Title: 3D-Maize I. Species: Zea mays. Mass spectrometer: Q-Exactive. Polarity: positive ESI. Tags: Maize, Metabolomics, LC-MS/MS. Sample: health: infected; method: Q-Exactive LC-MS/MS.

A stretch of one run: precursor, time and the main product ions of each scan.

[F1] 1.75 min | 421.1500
85.030(3%) 166.052(4%) 181.037(5%) 196.060(24%) 197.066(3%) 206.042(4%) 209.032(7%) 224.025(4%) 224.035(5%) 224.055(100%) 225.059(14%) 242.066(18%) 243.073(3%) 251.972(3%) 269.982(10%) 335.998(3%) 361.978(3%) 378.116(4%)

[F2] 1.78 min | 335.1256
147.046(14%) 159.104(11%) 163.042(11%) 211.065(18%) 229.101(25%) 243.117(32%) 245.096(27%) 257.096(11%) 258.006(17%) 259.108(18%) 271.108(100%) 272.111(25%) 281.097(15%) 287.102(26%) 299.103(21%) 301.123(14%) 303.141(19%) 317.113(18%)

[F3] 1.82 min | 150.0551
81.071(2%) 95.051(9%) 95.087(2%) 100.026(7%) 105.005(4%) 105.071(2%) 105.965(4%) 107.961(1%) 110.010(1%) 116.968(4%) 118.037(2%) 122.021(2%) 122.061(2%) 128.021(17%) 135.034(5%) 141.057(3%) 146.032(3%) 150.057(100%)

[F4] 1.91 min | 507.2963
112.114(6%) 119.051(9%) 120.058(3%) 143.156(3%) 155.118(15%) 163.040(2%) 172.147(2%) 212.178(2%) 243.222(7%) 251.074(2%) 265.086(32%) 266.092(6%) 366.174(2%) 450.245(2%) 464.264(2%) 476.252(10%) 477.264(2%) 507.296(100%)

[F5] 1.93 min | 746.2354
147.046(7%) 150.057(8%) 163.041(3%) 178.050(100%) 179.054(14%) 193.040(3%) 196.061(26%) 197.066(3%) 208.060(42%) 209.067(10%) 218.046(4%) 226.075(8%) 231.015(15%) 313.121(3%) 357.110(4%) 380.095(72%) 381.098(20%) 389.134(6%)

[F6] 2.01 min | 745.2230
95.086(4%) 113.060(2%) 123.080(2%) 135.117(2%) 147.044(2%) 149.096(3%) 150.055(10%) 178.050(100%) 179.053(11%) 180.066(7%) 193.037(2%) 196.060(27%) 197.064(3%) 207.138(11%) 208.060(66%) 208.141(2%) 209.064(8%) 226.071(12%)

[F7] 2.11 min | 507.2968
112.114(6%) 119.049(13%) 120.057(10%) 143.155(4%) 145.028(9%) 155.118(16%) 177.055(19%) 212.179(6%) 243.222(9%) 265.085(36%) 266.093(9%) 271.112(7%) 311.107(2%) 329.113(9%) 347.124(24%) 419.203(5%) 476.252(8%) 507.296(100%)

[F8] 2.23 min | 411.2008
85.030(1%) 87.045(1%) 113.022(1%) 127.040(1%) 141.053(1%) 145.050(1%) 157.049(1%) 169.049(2%) 185.045(2%) 271.111(1%) 325.041(1%) 379.092(2%) 380.099(2%) 411.200(100%)

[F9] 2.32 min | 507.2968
112.112(7%) 119.049(10%) 120.057(7%) 143.156(4%) 155.118(15%) 172.147(4%) 212.176(6%) 243.218(10%) 265.086(34%) 266.090(8%) 311.102(10%) 329.113(25%) 336.160(4%) 347.123(53%) 419.205(4%) 450.239(4%) 476.253(8%) 507.297(100%)

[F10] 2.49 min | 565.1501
89.061(32%) 204.066(50%) 301.118(65%) 341.066(36%) 353.066(66%) 365.065(39%) 383.076(39%) 395.076(56%) 403.080(35%) 407.076(31%) 421.092(52%) 439.103(37%) 475.103(36%) 485.119(37%) 493.113(37%) 511.124(100%) 512.128(35%) 529.135(68%)

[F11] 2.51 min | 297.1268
88.971(2%) 89.061(2%) 105.002(1%) 130.980(7%) 132.104(2%) 133.065(2%) 148.990(10%) 159.011(52%) 160.014(4%) 161.009(1%) 177.022(100%) 178.025(8%) 179.020(3%) 234.062(2%) 252.069(22%) 253.072(4%)

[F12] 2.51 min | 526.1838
263.086(17%) 265.097(59%) 266.101(16%) 293.092(100%) 294.105(18%) 303.049(26%) 309.087(25%) 311.102(35%) 319.072(13%) 323.102(16%) 337.081(49%) 338.088(18%) 339.097(24%) 355.092(32%) 369.108(87%) 370.111(26%) 387.119(16%) 476.145(21%)

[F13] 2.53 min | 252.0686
81.071(1%) 87.045(6%) 88.970(4%) 105.001(3%) 130.980(9%) 145.103(1%) 148.990(22%) 149.996(1%) 159.011(37%) 160.016(3%) 161.009(1%) 163.111(2%) 172.097(11%) 177.022(100%) 178.025(7%) 179.020(3%) 186.115(1%)

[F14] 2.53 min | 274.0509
81.071(1%) 87.045(1%) 123.118(2%) 174.971(4%) 193.125(1%) 197.046(1%) 245.996(5%) 246.019(100%) 247.022(14%) 248.019(4%) 274.050(50%)

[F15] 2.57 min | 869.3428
138.093(22%) 166.089(43%) 204.066(43%) 333.144(100%) 334.153(17%) 339.140(17%) 351.098(28%) 383.133(18%) 472.160(18%) 518.200(18%) 536.212(17%) 657.269(18%) 680.257(19%) 681.266(22%) 682.259(28%) 713.292(19%) 714.284(27%) 730.297(24%)

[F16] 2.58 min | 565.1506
204.065(52%) 295.060(44%) 299.055(59%) 301.118(49%) 325.070(50%) 337.070(48%) 349.070(41%) 353.065(86%) 365.065(40%) 379.082(65%) 383.076(92%) 391.080(51%) 409.092(50%) 419.099(63%) 439.102(40%) 493.112(60%) 511.123(100%) 529.134(77%)

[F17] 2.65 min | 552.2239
108.082(5%) 136.076(9%) 162.057(5%) 166.086(19%) 188.034(51%) 189.038(8%) 206.045(8%) 220.060(15%) 295.107(6%) 303.055(5%) 304.059(6%) 313.119(6%) 323.103(18%) 341.113(100%) 342.116(24%) 355.129(14%) 373.139(26%) 374.143(6%)

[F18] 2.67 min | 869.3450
138.092(14%) 166.086(22%) 204.066(35%) 319.134(11%) 325.124(10%) 333.144(100%) 334.148(20%) 351.098(16%) 351.161(10%) 353.119(13%) 355.134(12%) 367.134(13%) 383.124(16%) 504.177(16%) 657.256(20%) 680.243(14%) 682.258(25%) 730.297(12%)

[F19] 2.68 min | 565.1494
204.065(74%) 295.060(57%) 301.118(91%) 307.060(47%) 325.071(40%) 337.076(34%) 343.128(48%) 349.070(53%) 361.070(37%) 379.081(70%) 391.081(100%) 409.092(66%) 475.114(33%) 481.113(77%) 493.112(73%) 511.123(86%) 512.127(36%) 529.134(57%)

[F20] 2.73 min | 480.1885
85.029(1%) 127.040(1%) 135.118(1%) 272.091(29%) 273.095(6%) 274.104(1%) 276.905(1%) 289.057(1%) 300.087(12%) 301.095(3%) 317.065(6%) 318.072(3%) 318.101(3%) 318.137(4%) 348.109(2%) 457.205(1%) 480.184(100%)

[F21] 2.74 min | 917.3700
166.089(4%) 220.101(14%) 315.099(26%) 341.118(12%) 347.130(16%) 368.100(34%) 369.107(100%) 370.111(20%) 387.124(16%) 400.135(17%) 401.133(25%) 431.106(4%) 534.193(5%) 566.212(22%) 567.223(11%) 627.590(4%) 728.266(50%) 729.268(31%)

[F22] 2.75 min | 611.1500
85.030(27%) 299.056(12%) 303.050(94%) 304.059(16%) 315.055(9%) 329.065(100%) 330.069(28%) 391.087(13%) 395.084(8%) 395.204(10%) 411.078(12%) 421.101(11%) 422.106(15%) 423.113(12%) 429.081(20%) 447.092(12%) 465.103(12%) 578.178(13%)

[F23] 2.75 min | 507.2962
100.077(4%) 119.051(7%) 120.059(6%) 143.156(4%) 149.062(6%) 155.118(15%) 177.057(6%) 191.073(7%) 209.084(6%) 237.075(20%) 243.222(3%) 251.074(5%) 265.086(24%) 266.093(5%) 419.203(7%) 450.244(2%) 490.281(5%) 507.297(100%)

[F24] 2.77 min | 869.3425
136.078(8%) 138.091(9%) 166.086(15%) 204.065(25%) 333.144(100%) 334.147(21%) 351.104(13%) 351.155(9%) 353.113(11%) 371.123(14%) 383.131(9%) 472.159(11%) 504.177(9%) 536.200(9%) 657.255(17%) 680.242(10%) 713.276(8%) 730.283(13%)

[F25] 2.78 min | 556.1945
267.116(2%) 279.081(5%) 293.097(6%) 295.107(9%) 321.091(2%) 323.107(4%) 325.088(2%) 325.122(2%) 339.097(10%) 341.119(8%) 353.119(7%) 367.092(16%) 368.106(8%) 369.107(8%) 399.119(100%) 400.122(31%) 401.133(32%) 474.127(8%)

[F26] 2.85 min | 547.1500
85.029(44%) 103.040(44%) 127.041(60%) 295.060(65%) 307.060(60%) 325.070(79%) 337.071(77%) 349.070(83%) 363.087(38%) 379.081(100%) 391.081(71%) 393.099(39%) 409.092(72%) 427.102(47%) 439.101(40%) 493.113(55%) 511.123(50%) 529.133(36%)

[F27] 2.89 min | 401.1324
123.118(3%) 267.116(7%) 280.087(3%) 281.097(6%) 295.078(3%) 295.113(17%) 296.118(6%) 309.089(3%) 313.079(3%) 326.089(10%) 328.109(3%) 341.073(5%) 341.113(78%) 342.116(17%) 354.088(3%) 369.108(50%) 370.110(12%) 401.134(100%)

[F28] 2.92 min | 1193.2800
321.042(6%) 333.043(12%) 349.036(5%) 350.041(4%) 351.050(11%) 379.048(4%) 381.063(12%) 381.810(3%) 433.049(3%) 435.077(11%) 453.079(34%) 454.087(6%) 599.137(38%) 600.152(13%) 601.157(6%) 617.148(100%) 618.152(26%) 619.730(3%)

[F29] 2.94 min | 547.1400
295.060(32%) 307.060(32%) 325.070(59%) 337.070(57%) 349.071(44%) 365.064(30%) 367.081(28%) 379.081(71%) 391.081(97%) 409.092(100%) 410.093(27%) 427.104(28%) 463.101(34%) 481.112(75%) 482.117(29%) 493.113(63%) 511.123(93%) 512.126(29%)

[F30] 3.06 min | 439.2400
83.087(21%) 85.030(79%) 87.045(23%) 97.030(20%) 105.019(25%) 109.029(33%) 127.041(100%) 133.103(35%) 157.160(59%) 160.041(21%) 202.110(17%) 231.052(21%) 245.840(16%) 298.059(17%) 300.271(24%) 351.183(69%) 352.422(17%) 353.162(65%)

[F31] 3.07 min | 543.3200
85.030(1%) 113.911(1%) 125.963(1%) 195.102(1%) 203.053(4%) 343.172(9%) 344.180(1%) 363.250(12%) 364.260(2%) 365.266(5%) 371.207(1%) 381.270(1%) 383.281(1%) 413.744(1%) 524.741(1%) 543.314(100%)

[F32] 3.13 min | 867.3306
136.077(3%) 166.088(3%) 204.069(3%) 224.152(3%) 351.102(3%) 365.118(5%) 390.668(3%) 516.175(20%) 550.973(3%) 623.227(4%) 678.228(47%) 679.235(30%) 680.246(6%) 710.255(100%) 711.259(48%) 712.272(10%) 750.431(4%)

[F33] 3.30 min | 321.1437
81.071(20%) 85.030(6%) 93.071(5%) 95.086(5%) 107.087(5%) 121.103(6%) 123.119(20%) 141.090(7%) 146.982(100%) 163.040(5%) 198.970(20%) 202.109(11%) 203.030(5%) 203.047(26%) 216.981(9%) 221.055(38%) 273.269(5%) 299.059(8%)

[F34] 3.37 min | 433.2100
81.071(3%) 83.050(9%) 83.087(2%) 85.029(2%) 89.061(2%) 101.061(2%) 111.046(15%) 123.118(3%) 127.077(5%) 129.056(7%) 155.070(100%) 156.076(8%) 173.081(23%) 202.109(3%) 217.110(12%) 345.161(2%) 389.187(5%) 433.208(37%)

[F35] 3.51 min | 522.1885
81.071(5%) 267.118(4%) 279.076(8%) 293.092(6%) 295.107(15%) 311.103(5%) 321.087(5%) 323.102(5%) 325.123(4%) 339.097(11%) 353.114(6%) 367.092(18%) 368.097(10%) 369.107(8%) 370.117(4%) 399.119(100%) 400.122(32%) 401.132(4%)

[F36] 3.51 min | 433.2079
81.071(3%) 83.051(8%) 95.087(2%) 101.061(2%) 111.044(14%) 123.118(7%) 127.077(6%) 129.056(5%) 155.070(100%) 156.074(10%) 173.081(22%) 202.109(2%) 217.107(14%) 218.113(2%) 345.159(2%) 389.182(10%) 390.191(2%) 433.207(41%)

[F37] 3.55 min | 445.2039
81.034(3%) 99.045(3%) 123.118(4%) 133.065(30%) 152.811(2%) 181.125(3%) 202.109(4%) 227.055(4%) 257.130(6%) 272.818(3%) 299.059(4%) 313.075(9%) 351.090(3%) 359.208(11%) 379.084(26%) 401.213(52%) 402.224(14%) 445.204(100%)

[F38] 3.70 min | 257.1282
81.071(7%) 184.114(11%) 187.088(7%) 197.086(15%) 200.097(14%) 201.142(18%) 212.110(34%) 212.201(98%) 213.068(8%) 213.207(14%) 214.110(8%) 228.093(57%) 229.097(61%) 229.137(100%) 230.120(7%) 230.141(20%) 242.105(71%) 243.110(12%)

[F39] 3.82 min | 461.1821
81.035(3%) 83.050(5%) 99.870(2%) 104.993(2%) 111.045(5%) 123.082(3%) 129.056(12%) 133.065(100%) 134.070(13%) 147.044(23%) 163.039(35%) 177.057(27%) 178.060(4%) 188.958(2%) 293.105(2%) 327.109(4%)

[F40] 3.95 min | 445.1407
81.071(1%) 89.040(2%) 107.087(2%) 117.035(7%) 119.086(48%) 120.091(4%) 123.118(2%) 133.067(6%) 135.082(4%) 145.030(39%) 146.034(5%) 147.067(2%) 149.060(11%) 177.055(100%) 178.058(11%) 251.095(5%) 323.059(2%) 395.076(7%)

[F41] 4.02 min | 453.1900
87.045(1%) 101.061(2%) 155.145(1%) 175.850(1%) 202.111(1%) 317.051(1%) 413.273(2%) 453.188(100%)

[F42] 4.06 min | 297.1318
83.050(2%) 93.071(2%) 95.087(2%) 105.071(3%) 107.087(2%) 111.045(3%) 121.103(2%) 123.082(2%) 133.065(68%) 133.103(3%) 134.070(8%) 143.095(2%) 159.083(5%) 225.113(3%) 232.931(6%) 250.941(5%) 251.128(3%) 297.131(100%)

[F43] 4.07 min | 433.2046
83.051(7%) 97.103(5%) 101.061(3%) 111.044(15%) 125.098(6%) 127.077(2%) 129.056(6%) 143.095(2%) 147.046(7%) 155.070(100%) 156.074(9%) 173.081(21%) 189.115(5%) 202.110(4%) 217.107(15%) 227.131(10%) 389.180(9%) 433.207(31%)

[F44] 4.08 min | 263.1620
86.061(4%) 87.045(15%) 105.071(3%) 107.087(7%) 119.087(7%) 133.065(37%) 147.082(6%) 158.081(93%) 159.086(10%) 159.118(3%) 161.098(9%) 172.097(18%) 189.092(4%) 203.145(6%) 207.105(11%) 225.043(11%) 245.153(15%) 263.164(100%)

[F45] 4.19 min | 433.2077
83.051(8%) 101.061(2%) 111.044(16%) 119.051(3%) 123.118(3%) 127.077(5%) 129.056(7%) 147.044(16%) 149.013(4%) 155.070(100%) 156.074(12%) 173.083(20%) 177.057(10%) 202.109(3%) 217.107(14%) 239.025(2%) 389.182(9%) 433.208(39%)

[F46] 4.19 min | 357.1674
81.035(2%) 81.071(5%) 83.087(12%) 90.978(17%) 98.985(3%) 101.098(14%) 107.087(4%) 120.104(3%) 123.118(11%) 138.980(4%) 156.992(11%) 160.097(46%) 173.108(3%) 183.006(4%) 202.110(5%) 220.938(15%) 240.232(100%) 257.082(15%)

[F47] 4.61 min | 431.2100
81.034(3%) 83.050(3%) 105.070(2%) 107.087(2%) 111.044(4%) 123.081(2%) 129.055(3%) 133.065(100%) 134.068(12%) 151.075(2%) 155.070(10%) 173.081(2%) 217.106(1%) 279.127(1%) 297.133(4%)

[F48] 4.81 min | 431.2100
83.050(3%) 87.045(2%) 105.070(3%) 107.087(3%) 111.044(4%) 119.086(4%) 129.055(4%) 133.065(100%) 134.068(11%) 135.082(2%) 147.067(2%) 151.075(3%) 155.070(24%) 173.081(4%) 217.107(4%) 279.122(4%) 297.138(2%) 389.182(2%)

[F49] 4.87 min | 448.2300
107.087(4%) 111.045(3%) 119.086(6%) 120.090(1%) 123.082(1%) 129.056(5%) 133.065(100%) 134.068(12%) 135.082(2%) 147.067(4%) 151.077(8%) 155.070(14%) 173.082(2%) 217.110(3%) 279.128(11%) 280.130(1%) 297.133(8%) 433.206(13%)

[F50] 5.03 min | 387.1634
81.071(5%) 93.071(5%) 95.087(6%) 109.103(5%) 121.103(4%) 123.118(5%) 154.934(16%) 155.070(37%) 163.041(18%) 172.943(71%) 173.083(11%) 190.953(71%) 208.965(4%) 254.252(6%) 323.124(13%) 341.131(100%) 342.141(12%) 359.147(16%)

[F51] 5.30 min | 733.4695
81.071(10%) 89.061(8%) 95.087(9%) 134.982(37%) 137.059(6%) 184.073(44%) 204.112(21%) 243.138(5%) 247.134(6%) 301.177(24%) 302.186(5%) 409.243(8%) 521.334(8%) 537.329(7%) 599.515(5%) 621.485(31%) 622.488(14%) 733.467(100%)

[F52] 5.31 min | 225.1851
81.070(26%) 83.086(100%) 85.029(52%) 90.977(12%) 95.086(34%) 97.065(21%) 97.102(16%) 99.045(15%) 107.086(11%) 109.102(31%) 113.060(23%) 119.050(18%) 123.117(22%) 129.129(12%) 158.083(11%) 179.179(11%) 207.174(22%) 225.188(66%)

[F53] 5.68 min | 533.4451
85.102(1%) 89.006(23%) 89.060(2%) 90.010(1%) 91.002(2%) 115.021(28%) 116.025(2%) 117.017(2%) 133.086(1%) 143.016(100%) 144.020(12%) 145.012(9%) 161.027(7%) 329.214(13%) 330.218(6%) 331.214(2%) 447.348(2%)

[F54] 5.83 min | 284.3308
85.103(1%) 284.331(100%)

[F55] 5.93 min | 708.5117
327.077(12%) 328.081(3%) 383.140(32%) 384.144(8%) 439.203(57%) 440.206(20%) 495.266(100%) 496.269(42%) 497.272(6%) 551.328(48%) 552.332(23%) 553.334(4%) 607.391(49%) 608.394(27%) 609.397(5%) 663.453(37%) 664.457(23%) 665.460(4%)

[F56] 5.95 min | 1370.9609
327.078(4%) 383.140(18%) 384.145(4%) 439.203(47%) 440.206(13%) 495.266(100%) 496.269(31%) 497.273(3%) 551.328(52%) 552.332(17%) 607.391(48%) 608.394(19%) 609.398(2%) 663.453(70%) 664.457(32%) 665.460(3%) 708.512(7%) 709.514(3%)

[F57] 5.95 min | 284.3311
284.300(35%) 284.336(100%)

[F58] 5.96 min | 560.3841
95.087(10%) 97.102(8%) 107.087(7%) 109.102(7%) 227.130(7%) 291.077(24%) 292.085(5%) 347.141(49%) 348.150(11%) 355.289(7%) 403.154(5%) 403.203(100%) 404.207(32%) 459.266(62%) 460.270(25%) 515.328(61%) 516.333(28%) 517.350(11%)

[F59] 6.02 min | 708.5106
327.077(12%) 383.141(30%) 384.144(10%) 439.203(58%) 440.206(22%) 441.209(3%) 495.266(100%) 496.269(45%) 497.272(8%) 551.328(49%) 552.332(23%) 553.334(4%) 607.391(46%) 608.394(28%) 609.397(6%) 663.453(34%) 664.457(23%) 665.460(6%)

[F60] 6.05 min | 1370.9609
327.077(5%) 383.141(19%) 384.144(3%) 439.203(52%) 440.207(14%) 495.266(100%) 496.269(29%) 497.273(2%) 551.328(48%) 552.332(16%) 607.391(50%) 608.394(19%) 609.396(2%) 663.453(88%) 664.457(39%) 665.460(3%) 708.510(9%) 709.512(3%)
